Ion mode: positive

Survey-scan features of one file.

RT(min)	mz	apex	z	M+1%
0.31	110.008	1.6e5	-	-
0.31	128.017	9.4e4	-	-
0.31	131.128	6.9e4	-	-
0.31	123.038	2.7e4	1	15
0.31	241.999	2.3e4	1	28
0.31	111.008	2.0e4	-	-
0.31	151.033	2.0e4	1	13
0.31	112.005	1.9e4	-	-
0.31	114.102	8.8e4	1	5
0.32	130.085	8.9e5	-	-
0.32	147.111	1.8e5	-	-
0.32	315.187	1.1e5	-	-
0.32	84.080	1.1e5	-	-
0.32	215.089	5.2e4	-	-
0.32	337.172	4.7e4	-	-
0.32	527.253	1.3e5	1	16
0.32	169.093	5.4e4	-	-
0.32	589.222	4.4e4	-	-
0.32	689.323	4.1e4	-	-
0.32	605.199	2.6e4	-	-
0.32	473.149	1.9e4	-	-
0.33	191.077	4.6e5	1	6
0.33	443.130	3.3e5	-	-
0.33	427.154	1.9e5	-	-
0.33	459.102	1.5e5	-	-
0.33	543.229	1.2e5	-	-
0.33	375.138	7.7e4	1	12
0.33	359.165	7.6e4	1	13
0.33	647.092	4.7e4	-	-
0.33	579.106	3.8e4	-	-
0.33	559.205	3.8e4	-	-
0.33	436.117	3.7e4	-	-
0.33	536.218	3.7e4	-	-
0.33	189.159	3.4e4	1	11
0.33	747.192	3.3e4	-	-
0.33	552.192	3.3e4	-	-
0.33	679.205	3.2e4	-	-
0.33	763.166	3.1e4	-	-
0.33	511.117	3.0e4	-	-
0.33	695.180	2.6e4	-	-
